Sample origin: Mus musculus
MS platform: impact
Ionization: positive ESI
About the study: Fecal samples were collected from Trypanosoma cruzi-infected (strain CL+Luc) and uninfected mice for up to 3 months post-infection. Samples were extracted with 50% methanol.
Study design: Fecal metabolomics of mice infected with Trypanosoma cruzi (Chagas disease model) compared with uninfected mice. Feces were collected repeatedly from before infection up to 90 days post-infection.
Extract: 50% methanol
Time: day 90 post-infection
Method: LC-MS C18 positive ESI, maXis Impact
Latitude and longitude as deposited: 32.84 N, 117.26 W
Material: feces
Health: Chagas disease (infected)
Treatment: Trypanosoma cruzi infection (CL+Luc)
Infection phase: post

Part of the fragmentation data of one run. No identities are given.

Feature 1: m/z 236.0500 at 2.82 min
over 60%: 162.059
5 to 25%: 116.054 134.064 144.048 163.062 174.028 202.021 210.047 220.031 228.058
up to 5%: 120.088 135.069 145.056 146.064 148.046 161.052 178.053 192.037 208.010 208.032 208.062 218.016

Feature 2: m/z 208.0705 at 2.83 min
over 60%: 162.059
25 to 60%: 144.049
5 to 25%: 116.054 134.064 148.044 163.062
up to 5%: 92.055

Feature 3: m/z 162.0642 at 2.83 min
over 60%: 116.054 144.049
25 to 60%: 89.044 134.064
5 to 25%: 106.070 107.054 117.059 133.057 145.053
up to 5%: 79.060 90.044 91.059 105.050 135.068 154.044

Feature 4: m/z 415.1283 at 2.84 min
over 60%: 162.059
25 to 60%: 208.064
5 to 25%: 163.062 190.054 209.067
up to 5%: 191.057

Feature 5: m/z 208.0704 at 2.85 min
over 60%: 162.059
25 to 60%: 144.049
5 to 25%: 116.054 134.064 148.044 163.062
up to 5%: 92.055

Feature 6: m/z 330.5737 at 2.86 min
over 60%: 162.059
25 to 60%: 282.031
5 to 25%: 163.062 202.022 210.047 220.032 228.058 238.042 246.011 254.037 256.053 264.021 300.041
up to 5%: 134.064 144.049 174.027 190.053 192.037 208.065 236.028 283.034

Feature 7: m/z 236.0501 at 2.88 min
over 60%: 162.059
5 to 25%: 110.077 116.055 134.065 144.049 146.065 163.061 192.037 210.047 220.031 228.057
up to 5%: 133.058 136.080 145.052 202.025 205.991 208.007 217.993 218.016 219.972 226.038 233.987

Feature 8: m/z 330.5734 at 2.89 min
over 60%: 162.059
25 to 60%: 282.031
5 to 25%: 144.048 163.063 190.054 202.021 210.047 220.032 228.057 238.042 254.036 256.051 264.021 300.041
up to 5%: 134.065 192.036 208.064 218.015 236.025 246.010 265.022 283.035

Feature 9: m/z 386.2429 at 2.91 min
over 60%: 110.076 340.226
25 to 60%: 156.081
5 to 25%: 95.065 111.079 112.092 162.060 341.226 342.238 384.220
up to 5%: 70.072 83.067 84.085 93.050 136.080 140.098 157.083 164.076 190.057 322.210 325.215 338.209

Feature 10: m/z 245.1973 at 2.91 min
over 60%: 162.059
25 to 60%: 86.102
5 to 25%: 69.076 84.085 91.058 102.096 123.123 134.063 144.048 155.122 174.026 192.038 202.023 208.027 210.050 218.021 220.032 228.055 230.085 236.024 238.041
up to 5%: 188.038

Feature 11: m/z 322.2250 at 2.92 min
over 60%: 151.127 278.226
25 to 60%: 235.185 280.205
5 to 25%: 84.087 144.086 150.120 152.131 162.060 219.189 234.200 236.188 236.217 276.210 277.212 279.229 281.208 304.205
up to 5%: 110.077 206.120 260.215 282.033

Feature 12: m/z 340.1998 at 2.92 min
over 60%: 147.059
25 to 60%: 121.081
5 to 25%: 86.103 110.075 119.065 120.085 162.058 163.092 322.180 323.187
up to 5%: 84.087 94.070 126.060 136.080 140.076 147.095 148.063 164.074 187.041 191.082 278.148 282.029

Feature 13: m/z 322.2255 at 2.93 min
over 60%: 151.128 278.227
25 to 60%: 235.184 280.205
5 to 25%: 152.130 162.060 219.190 234.199 236.190 236.216 276.209 278.134 279.227 280.171 281.209
up to 5%: 84.087 86.101 128.110 144.086 164.135 277.215 304.206

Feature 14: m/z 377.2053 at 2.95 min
over 60%: 218.107
25 to 60%: 117.059 130.054
5 to 25%: 74.067 84.049 86.101 99.048 124.081 132.106 136.080 154.089 162.058 182.085 188.093 190.113 200.095 216.091 219.112 228.092 234.128 240.090 286.098

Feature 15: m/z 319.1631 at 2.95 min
over 60%: 277.133
25 to 60%: 231.080 259.122 302.128
5 to 25%: 132.049 150.059 151.127 233.143 235.184 260.122 278.135 278.225 280.205 284.118 303.130
up to 5%: 111.060 134.065 140.086 151.064 187.091 230.094 257.107

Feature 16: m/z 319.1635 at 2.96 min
over 60%: 277.132
25 to 60%: 231.080 259.122 302.128
5 to 25%: 132.049 150.059 151.066 151.127 233.144 278.135 278.227 284.118
up to 5%: 134.064 140.087 187.092 230.094 232.082 235.183 242.096 257.106 260.124 303.130

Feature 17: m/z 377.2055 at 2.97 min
over 60%: 218.105
25 to 60%: 99.049 117.058 130.055
5 to 25%: 74.066 84.050 86.102 110.074 136.079 146.064 154.091 162.059 170.066 170.086 172.101 182.085 188.095 190.110 200.097 216.090 228.091 234.125

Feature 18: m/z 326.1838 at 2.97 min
over 60%: 280.169
5 to 25%: 86.102 110.076 262.158 265.154 281.171
up to 5%: 70.072 84.086 99.084 108.048 116.075 120.085 126.061 130.066 146.063 152.050 153.070 162.061 236.181 253.158 280.111 324.218

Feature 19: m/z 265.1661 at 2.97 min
over 60%: 120.085
25 to 60%: 177.068 221.059 247.076
5 to 25%: 70.072 72.088 103.060 116.075 121.090 133.080 145.031 147.097 166.090 191.088 203.048 222.064
up to 5%: 84.088 110.075 148.043 157.045 175.052 219.081

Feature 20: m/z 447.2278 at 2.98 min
over 60%: 177.058
25 to 60%: 145.032
5 to 25%: 86.101 105.071 116.076 130.091 136.079 146.035 149.065 162.062 175.044 178.061 216.101 311.096
up to 5%: 117.038 126.059 147.052 156.081 173.133 179.067 295.102 359.119

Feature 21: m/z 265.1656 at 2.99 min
over 60%: 120.085
25 to 60%: 72.087
5 to 25%: 70.071 103.060 116.075 121.089 166.091 177.069 203.049 221.059 247.073
up to 5%: 93.075 107.053 110.076 129.108 133.078 137.065 145.034 148.045 149.061 191.087 219.079

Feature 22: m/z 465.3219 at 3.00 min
over 60%: 100.081 130.090 171.154 237.102
25 to 60%: 201.163 209.107 349.216
5 to 25%: 110.076 112.080 129.107 130.055 147.117 166.089 191.096 210.108 220.138 238.104 239.116 250.139 317.256 350.195 366.244

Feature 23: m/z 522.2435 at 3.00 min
over 60%: 294.220 440.257
25 to 60%: 147.048 206.120 277.193 441.264
5 to 25%: 72.088 116.076 120.084 148.052 155.122 156.081 162.062 176.110 207.123 223.126 278.200 295.224 297.126 319.154 320.201 520.235

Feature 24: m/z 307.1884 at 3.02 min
over 60%: 203.037 221.048
25 to 60%: 70.071 146.032 146.065
5 to 25%: 84.086 100.027 107.057 110.076 112.092 130.069 136.117 137.067 137.111 147.049 162.059 170.100 175.042 175.125 188.073 264.212 305.154

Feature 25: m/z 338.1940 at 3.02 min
over 60%: 279.138
25 to 60%: 206.121 234.129 261.125 303.148
5 to 25%: 86.101 107.053 108.051 110.076 120.084 129.105 134.064 147.060 162.059 164.076 207.123 243.117 262.130 280.143 285.139 304.135 319.198

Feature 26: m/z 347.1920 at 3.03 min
over 60%: 132.049 330.122
25 to 60%: 170.087 188.096 244.110 329.118 331.127
5 to 25%: 84.087 86.104 110.077 124.081 127.092 129.109 130.056 141.106 160.101 169.103 186.126 211.089 230.140 245.117 303.186

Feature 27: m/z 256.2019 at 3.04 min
over 60%: 220.173 238.184
5 to 25%: 96.085 108.086 221.174 239.187
up to 5%: 84.086 91.061 93.075 94.070 95.090 107.090 110.101 122.101 123.049 124.117 192.178 198.152 225.060

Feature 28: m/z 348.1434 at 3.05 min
over 60%: 330.123
25 to 60%: 132.049 244.111
5 to 25%: 105.062 133.055 216.119 248.141 313.098 329.114 331.125
up to 5%: 84.086 120.049 129.107 134.065 137.053 152.075 155.084 176.074 188.093 245.116 249.128 332.129

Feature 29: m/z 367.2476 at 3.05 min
over 60%: 179.122 350.210
25 to 60%: 262.195 330.122 348.134
5 to 25%: 84.087 126.096 130.091 132.049 137.075 151.126 153.107 178.114 180.124 182.084 244.111 263.185 304.204 308.199 349.136 349.227 351.212

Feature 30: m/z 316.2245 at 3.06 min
over 60%: 102.097
25 to 60%: 123.121 159.117
5 to 25%: 72.087 81.075 84.085 86.102 103.101 110.076 114.098 115.043 116.076 128.111 129.108 132.106 170.065 195.097 231.079 259.126 277.132
up to 5%: 222.089 302.128

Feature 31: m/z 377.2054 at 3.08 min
over 60%: 218.106
25 to 60%: 117.059 200.096
5 to 25%: 74.067 84.051 99.049 100.082 116.076 130.054 154.091 170.084 182.085 188.096 190.112 202.111 215.143 219.108 228.089 233.155 331.189 359.185
up to 5%: 98.064

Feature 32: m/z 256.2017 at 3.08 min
over 60%: 238.184
25 to 60%: 220.173
5 to 25%: 84.087 96.085 192.180 221.174 225.058 239.187
up to 5%: 79.059 93.074 105.062 108.086 120.085 122.099 132.050 135.096 135.120 199.078 218.128 218.158 236.168 240.186

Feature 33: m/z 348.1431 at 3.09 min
over 60%: 132.050 330.121
25 to 60%: 188.095 211.090 244.112 311.107 329.115 331.128
5 to 25%: 129.107 130.055 133.054 146.064 170.083 193.080 195.097 212.094 222.084 239.088 248.139 265.100 283.114 301.122

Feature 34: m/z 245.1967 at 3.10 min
over 60%: 86.102
5 to 25%: 69.075 79.059 84.086 96.048 103.059 107.053 110.074 131.052 140.058 140.075
up to 5%: 105.051 121.072 123.088 130.070 146.124 167.083 171.086 187.108 225.082 243.090

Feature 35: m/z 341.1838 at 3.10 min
over 60%: 108.049 166.054 297.149
25 to 60%: 86.102 122.063 126.059 138.061
5 to 25%: 84.086 109.056 110.076 136.081 146.065 148.044 156.083 162.058 162.104 170.119 188.085 251.141 296.164 298.150 322.140

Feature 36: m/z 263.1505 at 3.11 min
over 60%: 120.085
25 to 60%: 116.076
5 to 25%: 84.085 91.060 93.074 103.059 107.054 110.077 146.065 150.060 179.085 216.137 234.126
up to 5%: 86.103 95.092 100.028 121.086 131.054 133.068 190.052 217.099 263.150

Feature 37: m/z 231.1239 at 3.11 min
over 60%: 158.101 183.096
25 to 60%: 143.078
5 to 25%: 84.087 105.076 115.058 118.071 130.069 142.070 144.083 146.064 154.069 156.085 157.091 159.105 168.084 169.089 184.100 188.075 229.101
up to 5%: 107.052 120.085

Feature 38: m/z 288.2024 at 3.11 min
over 60%: 170.101
25 to 60%: 216.104
5 to 25%: 70.071 72.087 86.102 107.053 110.077 129.107 130.128 132.106 143.121 146.064 156.083 163.043 166.054 168.085 171.103 180.085 182.101 210.096 226.090 272.093

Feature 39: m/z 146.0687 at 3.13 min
over 60%: 128.054
25 to 60%: 129.050
5 to 25%: 91.059 105.049 117.062 118.070 130.048
up to 5%: 77.044 95.056 101.041 119.051 127.048

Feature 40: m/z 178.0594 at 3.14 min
over 60%: 128.054 146.064
25 to 60%: 132.049
5 to 25%: 104.054 105.049 110.065 120.028 129.035 130.070 138.041 140.041 147.068
up to 5%: 56.970 128.006 130.048 136.044 154.036 160.041

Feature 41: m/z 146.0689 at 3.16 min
over 60%: 128.054
25 to 60%: 129.051
5 to 25%: 91.060 105.050 117.062 130.046
up to 5%: 75.029 77.045 95.055 101.044 118.070

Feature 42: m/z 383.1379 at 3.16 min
over 60%: 146.064
25 to 60%: 192.069
5 to 25%: 147.067 193.073
up to 5%: 128.054 174.059

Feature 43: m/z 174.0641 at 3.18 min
over 60%: 128.054 146.064
25 to 60%: 132.048
5 to 25%: 91.059 104.055 105.051 118.070 129.051 130.071 147.066
up to 5%: 117.058 133.053

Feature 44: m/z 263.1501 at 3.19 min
over 60%: 120.085
25 to 60%: 261.166
5 to 25%: 70.071 84.087 103.059 116.076 121.088 131.092 134.101 137.063 146.064 159.115 185.072 234.129 238.046
up to 5%: 93.075 119.086 147.049 161.139 170.067 187.127 203.084

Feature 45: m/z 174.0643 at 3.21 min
over 60%: 128.054 146.065
25 to 60%: 132.049
5 to 25%: 91.060 104.055 118.068 129.055 147.067
up to 5%: 103.059 105.050 117.062 127.046 130.046 130.068 133.050

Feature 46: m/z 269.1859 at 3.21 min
over 60%: 107.090 133.105 173.137 179.110
25 to 60%: 81.076 93.075 95.091 105.074 109.106 119.090 121.106 131.090 135.086 145.106 147.120 149.101 149.136 159.120 161.137 175.117 191.148 193.126

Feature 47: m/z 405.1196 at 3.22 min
over 60%: 214.051
5 to 25%: 86.102 146.065 215.055 361.229 362.222
up to 5%: 84.086 136.081 152.087 162.061 175.079 230.146 248.153 266.036 325.200 343.215 344.206 346.218 363.240 379.090 390.207 403.237

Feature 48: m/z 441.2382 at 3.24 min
over 60%: 120.085 357.184
25 to 60%: 132.085 198.095 264.127 291.173 405.206
5 to 25%: 121.088 144.106 162.093 171.085 202.089 210.116 212.132 217.173 246.115 279.175 282.138 311.177 358.186 359.194 387.193

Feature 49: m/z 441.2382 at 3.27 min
over 60%: 120.085 357.183
25 to 60%: 132.085 198.095 246.117 264.126 291.172 358.189 405.204
5 to 25%: 110.076 144.107 156.083 171.085 202.089 212.131 228.104 279.173 282.137 311.178 359.197 387.195 406.207

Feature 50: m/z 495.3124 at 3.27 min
over 60%: 466.271
25 to 60%: 155.122 421.214 452.255 467.274 478.271
5 to 25%: 100.081 112.117 129.143 169.136 171.153 225.094 229.206 253.089 271.100 324.161 350.177 422.217 438.239 453.259 468.278 479.276

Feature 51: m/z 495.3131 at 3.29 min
over 60%: 466.272
25 to 60%: 155.122 225.094 421.214 452.256 467.274 478.271
5 to 25%: 84.086 100.080 112.117 129.143 169.137 171.153 213.094 229.205 253.090 271.100 324.161 350.177 422.218 453.261 479.274

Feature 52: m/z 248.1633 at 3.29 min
over 60%: 225.094
25 to 60%: 155.122
5 to 25%: 84.086 91.060 103.059 104.066 107.054 112.117 113.076 119.054 120.061 129.143 131.053 178.080 179.089 182.076 197.099 207.084 210.071 211.077 226.097 229.205

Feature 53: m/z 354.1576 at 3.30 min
over 60%: 130.069 150.059 152.075
25 to 60%: 134.064 163.091 225.090 249.105 275.120 281.131
5 to 25%: 122.064 136.081 159.095 181.101 188.073 207.080 263.121 267.113 279.116 280.122 292.144 293.130 310.158

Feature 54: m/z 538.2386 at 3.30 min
over 60%: 458.266
25 to 60%: 206.121 222.116 277.194 294.220 459.271
5 to 25%: 207.123 220.136 221.132 223.119 223.148 278.197 292.204 293.191 295.225 302.071 310.215 441.239
up to 5%: 72.087 239.141 311.218 460.275

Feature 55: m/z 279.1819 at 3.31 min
over 60%: 120.085
5 to 25%: 86.102 103.059 130.069 167.110
up to 5%: 69.076 93.074 107.054 121.078 125.063 133.069 136.080 143.090 160.078 162.061 166.091 175.119 191.072 203.113 233.171 262.145 263.119

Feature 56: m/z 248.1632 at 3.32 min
over 60%: 155.122 225.094
25 to 60%: 112.117
5 to 25%: 84.086 91.060 103.059 104.067 107.054 113.076 119.054 120.062 129.143 131.054 156.125 163.043 179.089 182.076 197.099 207.084 210.072 211.077 226.097

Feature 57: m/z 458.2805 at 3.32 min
over 60%: 206.121
25 to 60%: 205.138 222.115
5 to 25%: 72.087 86.101 107.054 120.087 136.081 173.132 201.059 207.124 221.134 223.117 236.126 245.047 276.211 277.195 294.220 323.093 351.086 369.103 441.238

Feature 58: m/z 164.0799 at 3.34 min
over 60%: 118.069 122.065
25 to 60%: 91.059 94.070 104.055 146.065
5 to 25%: 77.044 92.061 93.061 105.051 116.055 117.060 119.054 123.067 128.053 134.064 136.078 147.068 162.061
up to 5%: 89.045 95.054 144.049

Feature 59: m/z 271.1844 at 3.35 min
over 60%: 107.054
25 to 60%: 112.117 150.072 155.122 165.095 191.075
5 to 25%: 84.087 108.058 113.075 121.069 129.142 133.069 134.078 135.049 148.056 151.078 156.126 163.079 197.135 206.122 212.179 229.205

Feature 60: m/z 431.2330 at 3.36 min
over 60%: 177.059
25 to 60%: 89.065 133.091 145.033
5 to 25%: 70.072 72.087 84.086 86.101 110.074 116.077 129.108 137.064 149.062 155.122 159.084 173.133 177.116 178.062 201.127 255.070 297.080 429.254

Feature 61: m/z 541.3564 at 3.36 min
over 60%: 191.074
25 to 60%: 377.258
5 to 25%: 112.117 129.144 151.080 155.123 192.077 206.120 248.132 249.135 277.195 303.171 319.202 360.230 362.248 378.260 393.284 458.268 524.312
up to 5%: 247.147 294.218 459.268

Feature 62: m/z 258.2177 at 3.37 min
over 60%: 240.199
25 to 60%: 222.189
5 to 25%: 241.202
up to 5%: 70.071 81.076 95.091 223.192

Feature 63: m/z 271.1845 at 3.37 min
over 60%: 107.054
25 to 60%: 112.117 150.072 155.122 191.075
5 to 25%: 84.086 103.059 108.058 113.077 121.069 129.143 133.070 134.078 135.048 148.056 151.080 163.080 165.095 206.122 212.177 229.206
up to 5%: 105.074
